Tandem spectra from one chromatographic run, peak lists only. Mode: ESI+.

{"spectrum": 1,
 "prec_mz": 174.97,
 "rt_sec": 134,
 "peaks": [[69.68,318],[88.96,215],[91.85,237],[92.66,206],[98.39,206],[138.95,999],[139.95,260],[140.97,242],[156.96,390],[158.97,224],[163.97,233],[172.97,211],[174.97,569],[175.01,224]]}

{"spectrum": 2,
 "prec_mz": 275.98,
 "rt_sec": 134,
 "peaks": [[134.94,381],[162.93,618],[170.97,432],[178.89,398],[180.96,406],[182.94,398],[186.93,457],[198.93,669],[201.93,423],[217.95,457],[230.94,390],[234.95,999],[234.99,466],[236.91,457]]}

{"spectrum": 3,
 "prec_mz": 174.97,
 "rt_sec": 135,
 "peaks": [[58.31,267],[76.03,267],[115.97,346],[120.91,284],[120.95,318],[122.95,369],[133.98,352],[134.94,272],[135.48,290],[138.95,999],[154.99,295],[156.96,494],[162.99,363],[174.97,624]]}

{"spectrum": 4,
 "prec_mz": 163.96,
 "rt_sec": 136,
 "peaks": [[106.97,362],[106.97,649],[115.97,999],[116.94,310],[124.97,683],[126.98,316],[127.94,276],[133.77,299],[133.98,511],[136.95,304],[142.99,545],[143.48,281],[156.96,270],[163.96,304]]}

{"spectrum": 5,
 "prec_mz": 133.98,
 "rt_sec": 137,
 "peaks": [[106.96,401],[115.27,359],[115.97,666],[116.93,461],[124.97,230],[130.72,401],[133.98,999]]}

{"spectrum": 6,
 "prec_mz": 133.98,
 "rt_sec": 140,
 "peaks": [[97.97,898],[116.93,593],[116.99,169],[121.17,559],[124.18,830],[124.97,982],[133.98,999]]}

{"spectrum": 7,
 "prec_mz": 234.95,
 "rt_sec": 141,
 "peaks": [[94.31,405],[115.97,477],[121.08,423],[150.91,477],[150.96,459],[151.96,414],[178.93,414],[180.90,486],[185.90,486],[198.93,432],[204.13,495],[216.94,414],[218.94,927],[234.95,999]]}

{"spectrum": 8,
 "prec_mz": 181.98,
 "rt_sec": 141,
 "peaks": [[82.69,288],[88.96,273],[97.96,259],[104.96,325],[106.96,259],[115.97,999],[116.06,217],[123.61,217],[133.98,707],[134.07,221],[142.99,420],[156.97,405],[163.96,288],[164.46,283]]}

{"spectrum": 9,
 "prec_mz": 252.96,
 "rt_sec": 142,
 "peaks": [[149.82,136],[168.92,187],[172.91,131],[180.92,148],[186.94,203],[198.93,669],[200.92,191],[204.95,127],[208.92,131],[216.94,443],[218.93,221],[234.95,999],[236.94,201],[252.96,307]]}

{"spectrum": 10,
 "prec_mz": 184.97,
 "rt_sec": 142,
 "peaks": [[97.96,470],[101.83,258],[107.97,270],[115.97,491],[120.95,270],[124.97,520],[126.98,350],[133.98,999],[134.48,254],[134.94,379],[138.96,404],[142.99,420],[143.01,262],[174.98,370]]}

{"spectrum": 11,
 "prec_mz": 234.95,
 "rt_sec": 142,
 "peaks": [[87.11,311],[109.96,306],[156.98,470],[168.93,720],[169.93,328],[180.93,420],[182.93,590],[186.92,322],[198.93,879],[200.32,328],[208.92,704],[216.94,830],[217.94,410],[234.95,999]]}

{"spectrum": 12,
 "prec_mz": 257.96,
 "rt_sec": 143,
 "peaks": [[116.91,489],[125.48,510],[136.94,489],[147.66,479],[163.91,469],[168.44,520],[168.91,591],[180.42,459],[180.92,571],[194.93,560],[198.92,662],[218.94,999],[220.92,571],[252.95,489]]}

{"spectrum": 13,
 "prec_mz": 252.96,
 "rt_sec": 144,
 "peaks": [[136.94,151],[160.91,162],[174.98,198],[180.92,325],[198.93,865],[199.92,173],[199.93,193],[200.93,154],[216.94,999],[231.42,217],[234.95,790],[235.95,406],[236.95,217],[252.95,316]]}

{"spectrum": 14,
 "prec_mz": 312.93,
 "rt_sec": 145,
 "peaks": [[48.48,523],[171.08,406],[202.39,375],[225.90,390],[258.90,999],[269.89,460],[276.91,382],[277.90,375],[278.89,390],[287.90,445],[290.90,507],[294.92,562],[295.91,375],[312.93,632]]}

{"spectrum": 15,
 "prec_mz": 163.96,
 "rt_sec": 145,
 "peaks": [[88.95,258],[89.46,398],[97.96,370],[98.46,317],[115.97,655],[116.93,279],[116.97,290],[120.94,500],[124.98,430],[133.98,999],[134.94,252],[142.99,311],[143.98,328],[163.96,301]]}

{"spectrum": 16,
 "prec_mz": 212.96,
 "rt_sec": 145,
 "peaks": [[97.96,289],[115.97,295],[116.96,295],[118.27,268],[124.97,551],[126.11,289],[133.98,999],[134.94,317],[136.94,328],[139.97,262],[150.97,262],[154.96,349],[163.96,311],[165.96,328]]}

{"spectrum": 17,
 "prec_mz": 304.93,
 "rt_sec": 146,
 "peaks": [[46.60,390],[103.95,314],[134.94,270],[195.31,327],[209.39,289],[227.89,383],[243.91,402],[245.89,459],[253.95,346],[257.89,289],[263.91,999],[270.03,283],[270.43,339],[295.40,358]]}

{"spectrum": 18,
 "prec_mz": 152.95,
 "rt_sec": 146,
 "peaks": [[84.43,449],[86.56,395],[97.99,294],[107.00,132],[116.93,999],[123.59,139],[134.95,542],[136.94,364],[146.21,39],[152.96,163]]}

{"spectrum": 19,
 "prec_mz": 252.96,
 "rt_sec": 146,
 "peaks": [[128.36,137],[138.96,132],[155.65,130],[163.10,134],[172.96,127],[181.92,167],[198.93,559],[216.94,568],[221.93,137],[234.95,999],[235.96,165],[236.96,148],[240.43,130],[252.95,221]]}

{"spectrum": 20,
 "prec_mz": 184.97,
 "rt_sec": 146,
 "peaks": [[97.96,301],[104.96,238],[106.96,257],[115.97,262],[118.94,291],[125.00,344],[133.98,873],[135.98,242],[136.95,485],[142.98,999],[154.95,291],[156.97,470],[172.98,281],[174.99,412]]}

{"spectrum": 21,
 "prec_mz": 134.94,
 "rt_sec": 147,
 "peaks": [[89.80,422],[92.98,206],[93.24,278],[97.96,525],[115.97,525],[117.93,433],[120.95,360],[124.97,999],[134.83,330]]}

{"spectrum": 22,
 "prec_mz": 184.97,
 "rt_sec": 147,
 "peaks": [[88.96,249],[89.46,266],[97.96,249],[115.97,409],[116.47,245],[116.97,274],[124.97,911],[125.97,245],[133.98,999],[134.98,245],[138.96,266],[140.96,249],[142.98,421],[154.96,253]]}

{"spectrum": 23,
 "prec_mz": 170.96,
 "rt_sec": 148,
 "peaks": [[56.50,339],[88.96,376],[97.97,284],[106.96,611],[124.98,321],[133.76,370],[134.48,321],[134.94,999],[138.96,302],[142.98,469],[145.95,296],[152.95,475],[163.96,333],[170.96,481]]}

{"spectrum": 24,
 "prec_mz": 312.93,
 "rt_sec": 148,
 "peaks": [[160.23,317],[228.38,300],[238.88,279],[250.91,355],[258.90,611],[259.98,311],[275.89,317],[276.92,284],[288.93,273],[294.92,999],[294.96,366],[295.92,279],[312.93,360],[313.22,262]]}

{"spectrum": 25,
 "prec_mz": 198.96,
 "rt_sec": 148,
 "peaks": [[55.22,202],[120.95,485],[122.95,294],[134.94,452],[138.95,569],[140.96,364],[152.95,316],[156.93,209],[156.96,980],[158.97,338],[163.47,235],[174.97,999],[176.98,441],[178.97,290]]}

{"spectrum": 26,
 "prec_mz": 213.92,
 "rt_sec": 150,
 "peaks": [[83.37,226],[88.95,233],[98.95,341],[106.96,334],[124.98,369],[126.99,219],[133.98,999],[134.94,279],[134.98,310],[137.95,223],[138.96,219],[142.98,306],[173.46,212],[174.97,265]]}

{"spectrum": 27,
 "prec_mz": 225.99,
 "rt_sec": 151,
 "peaks": [[120.99,339],[134.94,330],[138.96,643],[139.96,330],[148.95,381],[152.96,364],[156.98,381],[158.97,364],[159.09,364],[163.94,432],[164.96,339],[166.95,999],[173.94,491],[174.97,500]]}

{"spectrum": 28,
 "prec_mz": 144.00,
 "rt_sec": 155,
 "peaks": [[65.71,469],[85.37,495],[88.95,443],[97.96,921],[98.46,460],[106.96,582],[107.55,487],[115.97,999],[116.47,521],[120.94,339],[124.97,356],[125.97,321],[133.98,495],[143.76,365]]}

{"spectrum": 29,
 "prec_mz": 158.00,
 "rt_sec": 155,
 "peaks": [[97.95,548],[98.97,199],[106.96,209],[110.95,199],[115.97,193],[116.97,169],[124.97,176],[125.97,186],[133.98,999],[134.48,226],[134.94,282],[142.98,342],[143.01,163],[152.95,159]]}

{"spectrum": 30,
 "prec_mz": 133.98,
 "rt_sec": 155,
 "peaks": [[89.45,427],[104.16,136],[106.96,454],[115.98,663],[116.93,409],[120.92,363],[124.98,481],[125.47,109],[133.98,999],[134.00,618]]}

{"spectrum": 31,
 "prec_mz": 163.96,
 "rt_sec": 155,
 "peaks": [[69.29,504],[79.95,523],[88.95,951],[90.95,514],[97.96,485],[98.96,609],[107.96,647],[115.97,457],[116.47,771],[124.97,457],[125.99,619],[133.98,999],[142.98,485],[143.99,457]]}

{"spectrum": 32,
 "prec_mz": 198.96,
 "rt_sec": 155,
 "peaks": [[103.94,243],[120.95,396],[122.95,791],[133.01,254],[134.94,441],[135.94,249],[138.95,771],[139.95,284],[140.96,426],[148.98,269],[153.95,259],[156.96,614],[174.97,999],[176.98,456]]}

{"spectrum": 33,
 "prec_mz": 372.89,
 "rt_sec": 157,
 "peaks": [[100.93,323],[134.96,331],[245.50,331],[249.91,359],[265.74,474],[271.05,374],[307.83,331],[318.87,999],[319.86,510],[321.41,467],[339.85,352],[354.89,762],[356.90,359],[372.91,374]]}

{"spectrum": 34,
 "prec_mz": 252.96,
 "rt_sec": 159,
 "peaks": [[118.93,159],[161.41,181],[174.99,167],[180.58,170],[195.91,159],[198.93,287],[199.93,139],[216.94,454],[217.95,156],[234.95,999],[235.94,225],[239.94,173],[250.49,161],[252.95,153]]}

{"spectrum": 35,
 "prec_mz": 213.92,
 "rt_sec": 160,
 "peaks": [[106.97,437],[115.97,375],[124.98,398],[125.97,382],[133.98,999],[134.98,414],[136.95,398],[138.97,695],[142.99,749],[146.96,445],[163.96,484],[171.97,398],[179.99,414],[202.94,390]]}

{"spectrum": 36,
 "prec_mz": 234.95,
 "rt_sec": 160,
 "peaks": [[113.49,220],[132.91,279],[156.97,224],[158.92,228],[160.16,216],[180.92,602],[186.94,307],[198.93,362],[199.92,228],[208.93,299],[216.93,346],[218.93,417],[223.95,224],[234.95,999]]}

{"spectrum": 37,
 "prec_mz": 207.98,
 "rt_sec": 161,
 "peaks": [[106.96,448],[120.95,999],[132.07,489],[154.73,552],[157.00,416],[158.46,427],[158.98,562],[160.94,624],[160.99,395],[166.96,520],[174.99,427],[176.98,489],[183.14,385],[186.47,541]]}

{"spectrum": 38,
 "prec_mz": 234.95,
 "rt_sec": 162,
 "peaks": [[144.96,338],[145.94,249],[148.95,259],[149.14,278],[156.97,253],[168.93,288],[184.99,323],[185.91,268],[198.93,293],[199.92,249],[201.94,253],[208.92,273],[216.94,840],[234.95,999]]}

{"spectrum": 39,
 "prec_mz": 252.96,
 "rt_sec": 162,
 "peaks": [[110.53,210],[120.95,283],[163.96,182],[180.93,325],[182.91,185],[194.90,182],[198.93,342],[198.97,220],[216.94,314],[234.95,999],[235.95,241],[238.68,213],[250.95,196],[252.95,314]]}

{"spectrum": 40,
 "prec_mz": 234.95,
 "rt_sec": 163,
 "peaks": [[95.38,401],[134.95,314],[137.50,331],[169.95,320],[178.44,383],[180.92,691],[183.96,314],[191.96,383],[198.93,784],[200.92,372],[203.89,302],[216.94,685],[218.92,302],[234.95,999]]}

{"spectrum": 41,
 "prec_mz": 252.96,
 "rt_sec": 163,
 "peaks": [[155.97,170],[156.96,167],[158.43,203],[176.91,190],[183.92,174],[185.93,164],[198.93,701],[198.97,233],[203.92,200],[208.93,170],[216.94,596],[234.95,999],[235.95,197],[252.96,400]]}

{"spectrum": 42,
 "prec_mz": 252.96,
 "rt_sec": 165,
 "peaks": [[55.31,199],[145.96,179],[149.91,289],[164.98,176],[180.92,754],[198.93,601],[205.91,236],[213.92,289],[216.94,421],[218.94,242],[222.43,186],[234.95,999],[236.95,332],[252.96,405]]}

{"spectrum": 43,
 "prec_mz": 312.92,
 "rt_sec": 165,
 "peaks": [[122.00,324],[210.89,261],[220.64,272],[232.10,251],[232.87,246],[252.90,246],[255.88,220],[258.90,492],[272.92,267],[275.22,277],[276.91,999],[277.90,235],[294.92,559],[297.92,256]]}

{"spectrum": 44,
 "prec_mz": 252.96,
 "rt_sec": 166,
 "peaks": [[52.01,176],[62.84,151],[130.94,139],[180.93,176],[183.91,227],[198.93,281],[198.96,188],[200.92,151],[208.93,269],[216.91,164],[216.94,999],[217.94,190],[234.95,425],[238.91,147]]}

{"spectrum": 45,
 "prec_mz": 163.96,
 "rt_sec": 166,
 "peaks": [[88.95,583],[97.96,433],[104.95,400],[106.96,475],[115.97,383],[116.93,383],[116.97,999],[117.02,466],[120.93,416],[124.97,491],[133.98,433],[138.95,491],[142.99,391],[153.97,391]]}

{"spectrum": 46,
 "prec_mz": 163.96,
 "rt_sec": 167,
 "peaks": [[88.95,999],[104.89,316],[106.97,632],[120.94,503],[124.97,419],[133.98,400],[134.49,406],[134.94,554],[136.95,387],[142.98,348],[145.96,406],[146.98,400],[156.96,516],[163.96,387]]}

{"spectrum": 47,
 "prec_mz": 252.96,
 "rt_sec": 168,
 "peaks": [[52.35,205],[91.06,195],[146.98,188],[156.97,230],[183.81,185],[198.93,233],[199.93,205],[208.96,223],[216.93,682],[224.91,279],[234.95,999],[236.94,275],[236.96,338],[252.96,268]]}

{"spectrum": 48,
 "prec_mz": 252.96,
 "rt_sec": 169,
 "peaks": [[152.95,186],[158.92,208],[174.98,164],[180.92,202],[183.91,213],[198.93,625],[200.95,190],[208.92,202],[216.94,779],[217.93,186],[218.94,284],[234.95,999],[235.96,215],[252.96,405]]}

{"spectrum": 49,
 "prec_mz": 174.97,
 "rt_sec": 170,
 "peaks": [[73.55,298],[88.95,275],[116.97,327],[124.97,275],[133.98,345],[138.95,637],[139.95,292],[140.95,432],[156.96,759],[157.98,333],[157.99,380],[170.96,286],[172.96,368],[174.97,999]]}

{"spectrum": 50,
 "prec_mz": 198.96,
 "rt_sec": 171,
 "peaks": [[76.22,260],[77.06,272],[79.91,254],[109.10,254],[116.93,484],[134.94,327],[138.96,333],[140.96,333],[156.96,551],[158.97,999],[174.98,436],[176.98,381],[192.99,333],[195.00,297]]}

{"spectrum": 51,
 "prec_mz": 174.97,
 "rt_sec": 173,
 "peaks": [[97.96,779],[103.44,539],[120.94,599],[120.95,679],[121.61,509],[122.95,639],[133.99,669],[135.98,519],[138.95,949],[138.97,999],[155.95,559],[156.96,679],[157.96,639],[174.97,829]]}

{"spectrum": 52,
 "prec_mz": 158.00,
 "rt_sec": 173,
 "peaks": [[52.30,377],[89.45,614],[89.95,444],[97.96,999],[105.52,451],[106.96,548],[115.97,792],[120.45,481],[124.98,592],[133.98,488],[134.97,422],[138.95,414],[142.98,437],[143.98,437]]}

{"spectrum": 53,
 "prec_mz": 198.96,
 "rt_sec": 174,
 "peaks": [[67.25,247],[120.95,426],[120.98,205],[122.95,284],[134.94,259],[138.95,389],[140.94,301],[140.96,217],[150.95,222],[156.96,999],[158.97,656],[174.97,334],[176.98,247],[192.98,268]]}

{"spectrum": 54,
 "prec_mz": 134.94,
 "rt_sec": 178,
 "peaks": [[47.24,775],[97.96,741],[100.95,844],[106.97,999],[115.97,689],[116.93,534],[119.07,775],[124.98,775],[125.07,741],[133.33,999]]}

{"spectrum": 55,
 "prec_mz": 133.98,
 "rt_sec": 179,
 "peaks": [[64.19,485],[97.96,623],[124.98,999],[133.98,534]]}

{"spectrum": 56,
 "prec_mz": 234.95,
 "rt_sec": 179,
 "peaks": [[89.02,238],[134.92,233],[134.95,233],[146.92,247],[151.44,281],[168.94,228],[180.92,262],[191.94,352],[194.90,243],[198.92,533],[200.94,228],[218.95,228],[232.97,257],[234.95,999]]}

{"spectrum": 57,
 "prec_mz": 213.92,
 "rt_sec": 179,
 "peaks": [[97.96,483],[106.96,999],[109.46,466],[115.97,813],[124.98,483],[143.98,491],[144.98,483],[152.95,660],[153.07,449],[156.98,466],[158.99,508],[163.96,533],[172.96,533],[191.95,508]]}

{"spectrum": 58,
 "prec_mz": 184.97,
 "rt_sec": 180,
 "peaks": [[88.96,198],[97.96,630],[106.96,229],[115.97,696],[116.46,202],[124.97,237],[133.98,999],[134.49,257],[134.98,206],[136.95,206],[139.95,393],[145.96,202],[152.95,233],[173.96,225]]}

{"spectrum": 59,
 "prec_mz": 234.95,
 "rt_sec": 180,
 "peaks": [[79.71,220],[100.57,256],[180.92,362],[182.91,283],[182.93,208],[186.94,208],[198.93,999],[208.93,248],[213.93,220],[216.94,291],[218.94,311],[219.89,236],[231.43,208],[234.95,488]]}

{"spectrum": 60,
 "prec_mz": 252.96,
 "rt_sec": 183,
 "peaks": [[59.59,212],[83.87,194],[165.90,194],[180.92,358],[195.94,209],[196.56,231],[198.93,540],[200.92,294],[205.45,194],[208.93,276],[216.94,731],[234.95,999],[236.94,205],[252.96,317]]}

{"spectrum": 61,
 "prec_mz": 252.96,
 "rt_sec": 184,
 "peaks": [[56.65,284],[155.92,266],[168.94,258],[172.97,262],[180.92,466],[183.94,262],[198.93,626],[212.97,262],[216.94,382],[224.44,351],[230.94,275],[234.95,999],[235.96,351],[236.94,555]]}

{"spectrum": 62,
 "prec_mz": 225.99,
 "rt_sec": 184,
 "peaks": [[98.00,298],[103.94,312],[116.93,305],[120.95,298],[134.94,333],[138.97,999],[140.97,354],[145.98,402],[156.85,333],[156.98,888],[157.90,298],[174.98,451],[180.95,326],[213.43,333]]}

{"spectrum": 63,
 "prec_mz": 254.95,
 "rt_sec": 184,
 "peaks": [[119.38,259],[150.91,226],[161.12,267],[170.97,222],[180.92,332],[198.93,611],[199.93,259],[205.91,235],[210.92,372],[216.94,453],[230.93,392],[231.94,226],[234.95,999],[236.95,328]]}

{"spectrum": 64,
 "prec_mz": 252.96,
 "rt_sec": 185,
 "peaks": [[63.59,220],[133.07,217],[165.98,261],[178.95,217],[180.91,514],[198.93,646],[199.92,257],[201.77,253],[208.93,257],[216.94,999],[217.94,261],[234.95,881],[235.95,654],[252.95,345]]}

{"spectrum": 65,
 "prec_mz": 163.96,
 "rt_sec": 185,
 "peaks": [[97.97,445],[99.35,576],[103.05,489],[104.01,500],[115.96,478],[116.93,521],[120.94,478],[124.97,706],[133.98,999],[134.98,640],[136.95,717],[140.95,500],[145.95,500],[155.45,543]]}

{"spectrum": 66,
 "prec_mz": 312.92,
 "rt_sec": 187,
 "peaks": [[93.33,295],[150.07,263],[167.45,344],[193.96,290],[224.42,306],[229.90,317],[258.90,435],[259.91,408],[268.86,365],[273.89,295],[276.91,644],[294.92,999],[294.95,279],[296.93,269]]}

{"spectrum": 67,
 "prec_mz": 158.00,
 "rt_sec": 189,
 "peaks": [[74.23,505],[89.45,639],[111.96,598],[115.97,556],[116.93,494],[125.48,752],[133.98,999],[134.48,618],[134.94,525],[134.98,587],[142.98,608],[143.98,587],[152.95,494],[152.98,484]]}

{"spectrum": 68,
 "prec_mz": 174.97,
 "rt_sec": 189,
 "peaks": [[84.82,295],[97.95,238],[98.96,324],[106.99,238],[128.94,324],[133.98,295],[136.75,284],[138.75,238],[138.95,562],[140.94,267],[140.97,340],[156.97,460],[156.98,261],[174.97,999]]}

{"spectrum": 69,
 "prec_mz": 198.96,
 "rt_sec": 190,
 "peaks": [[50.44,249],[75.88,258],[82.06,249],[89.02,276],[116.94,345],[138.95,433],[140.96,465],[156.96,999],[157.96,304],[158.97,378],[162.98,258],[163.95,267],[174.97,672],[175.98,272]]}

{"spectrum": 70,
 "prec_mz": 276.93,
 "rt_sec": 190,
 "peaks": [[64.56,490],[116.93,509],[133.47,407],[134.94,564],[142.92,444],[178.91,527],[179.97,407],[183.34,416],[192.94,481],[198.93,768],[208.93,407],[234.95,999],[236.95,435],[239.94,583]]}

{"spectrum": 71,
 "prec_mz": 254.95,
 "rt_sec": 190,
 "peaks": [[48.37,276],[130.11,323],[158.93,247],[186.41,300],[198.92,885],[199.93,319],[207.92,252],[212.52,285],[216.94,928],[217.94,252],[234.95,999],[236.95,347],[252.95,380],[253.17,323]]}

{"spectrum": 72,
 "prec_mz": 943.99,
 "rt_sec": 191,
 "peaks": [[157.17,228],[442.47,360],[442.63,81],[677.98,132],[690.65,272],[715.10,88],[752.64,573],[809.06,279],[844.49,287],[902.64,132],[932.14,191],[941.92,140],[943.98,999],[944.07,330]]}

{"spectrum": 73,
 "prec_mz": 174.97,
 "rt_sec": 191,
 "peaks": [[60.31,207],[77.07,196],[120.96,366],[122.95,170],[124.98,178],[126.71,196],[134.94,174],[134.97,218],[138.55,174],[138.95,999],[139.95,185],[156.96,281],[157.96,170],[174.97,725]]}

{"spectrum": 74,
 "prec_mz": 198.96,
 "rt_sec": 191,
 "peaks": [[74.06,288],[79.51,340],[96.68,319],[101.43,340],[104.25,288],[115.45,282],[128.95,293],[138.95,884],[140.96,398],[142.46,293],[156.96,999],[158.97,403],[174.98,486],[176.98,607]]}

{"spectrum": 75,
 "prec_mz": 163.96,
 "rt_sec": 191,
 "peaks": [[114.78,451],[116.93,384],[124.08,403],[124.97,999],[131.02,519],[133.13,384],[134.21,298],[135.47,480],[138.97,432],[141.95,413],[142.99,451],[145.95,423],[156.97,480],[163.96,490]]}

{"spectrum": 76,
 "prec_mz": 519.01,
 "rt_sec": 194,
 "peaks": [[228.90,400],[330.46,999],[342.89,390],[380.88,590],[383.15,500],[384.88,518],[387.50,463],[395.47,436],[397.82,463],[417.83,527],[420.85,418],[434.04,436],[454.93,490],[461.28,490]]}

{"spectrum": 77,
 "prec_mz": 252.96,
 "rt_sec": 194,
 "peaks": [[60.58,177],[72.31,177],[86.51,162],[110.14,203],[156.97,200],[172.96,174],[180.93,266],[194.92,159],[198.93,999],[208.92,240],[216.94,437],[234.95,753],[248.94,168],[252.95,313]]}

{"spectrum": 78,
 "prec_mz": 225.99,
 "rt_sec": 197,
 "peaks": [[53.16,520],[97.99,469],[115.99,479],[118.93,438],[120.96,520],[134.95,520],[138.96,866],[138.99,591],[152.96,520],[173.93,510],[174.98,530],[176.97,489],[183.43,449],[184.96,999]]}

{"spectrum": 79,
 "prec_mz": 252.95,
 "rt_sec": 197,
 "peaks": [[130.29,162],[134.94,170],[153.12,185],[156.98,170],[180.92,185],[182.94,203],[197.88,176],[198.93,455],[200.92,191],[216.93,617],[217.94,247],[234.95,999],[235.96,229],[236.93,162]]}

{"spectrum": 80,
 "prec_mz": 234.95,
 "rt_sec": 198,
 "peaks": [[107.04,345],[118.97,407],[124.98,314],[127.28,339],[130.47,351],[134.90,314],[161.10,339],[170.96,395],[176.99,314],[182.94,314],[193.92,389],[198.93,542],[216.94,647],[234.95,999]]}

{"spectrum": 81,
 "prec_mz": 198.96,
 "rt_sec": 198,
 "peaks": [[90.06,299],[106.29,311],[116.93,378],[120.94,292],[120.96,317],[131.97,305],[138.96,828],[142.46,329],[156.97,591],[162.94,311],[166.95,317],[174.97,999],[175.97,396],[176.97,871]]}

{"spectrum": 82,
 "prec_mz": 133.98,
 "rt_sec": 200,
 "peaks": [[76.45,384],[97.96,999],[106.96,336],[111.96,547],[115.97,384],[124.97,461],[133.98,509]]}

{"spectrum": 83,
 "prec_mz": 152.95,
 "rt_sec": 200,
 "peaks": [[116.93,162],[116.95,264],[133.98,345],[134.94,999],[152.95,316]]}

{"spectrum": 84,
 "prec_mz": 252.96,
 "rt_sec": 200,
 "peaks": [[50.26,261],[154.95,282],[180.92,350],[182.91,295],[191.41,261],[198.93,809],[199.92,430],[216.94,717],[234.95,999],[236.96,257],[240.45,249],[247.93,270],[248.94,236],[252.95,329]]}

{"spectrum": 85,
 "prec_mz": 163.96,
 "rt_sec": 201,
 "peaks": [[85.01,487],[88.85,292],[88.96,447],[97.96,999],[115.97,374],[116.93,788],[116.97,422],[121.95,341],[124.77,430],[124.97,357],[125.48,447],[133.98,796],[142.98,317],[152.96,357]]}

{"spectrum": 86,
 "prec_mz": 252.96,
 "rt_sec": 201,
 "peaks": [[119.66,283],[133.10,272],[134.95,353],[162.93,305],[183.91,278],[198.93,844],[216.94,999],[217.94,417],[218.93,310],[234.95,978],[235.95,363],[236.94,465],[236.99,342],[252.95,572]]}

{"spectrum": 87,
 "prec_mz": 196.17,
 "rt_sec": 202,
 "peaks": [[86.19,315],[86.37,329],[106.96,396],[107.74,329],[118.97,322],[119.09,335],[120.96,503],[138.95,999],[139.96,349],[156.28,309],[156.96,617],[169.08,429],[170.96,429],[174.97,329]]}

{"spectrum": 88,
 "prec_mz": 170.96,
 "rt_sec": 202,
 "peaks": [[79.14,514],[97.96,396],[110.98,485],[114.00,158],[115.97,514],[116.94,999],[117.01,139],[122.01,445],[131.88,495],[133.98,465],[134.94,415],[139.01,435],[152.95,455],[164.21,158]]}

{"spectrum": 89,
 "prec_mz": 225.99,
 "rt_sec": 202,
 "peaks": [[69.48,251],[104.96,639],[120.96,205],[136.95,342],[138.97,245],[141.96,251],[148.95,240],[155.92,280],[156.98,440],[162.98,348],[166.96,205],[184.97,999],[200.95,342],[212.89,263]]}

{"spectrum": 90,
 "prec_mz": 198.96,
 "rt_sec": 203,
 "peaks": [[100.96,303],[120.95,285],[122.95,464],[138.96,761],[140.96,999],[145.97,387],[150.91,327],[156.97,494],[157.97,619],[158.15,315],[158.97,428],[165.16,303],[170.96,321],[174.97,868]]}

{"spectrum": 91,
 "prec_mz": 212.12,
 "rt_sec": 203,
 "peaks": [[58.12,307],[102.54,252],[106.96,289],[112.93,252],[115.97,280],[116.97,339],[124.98,609],[133.98,999],[135.98,280],[142.98,302],[154.96,289],[172.97,463],[174.97,247],[184.98,252]]}

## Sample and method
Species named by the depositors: Actinomyces
Mass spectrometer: maXis
Title: ICBG Stuffs Upload
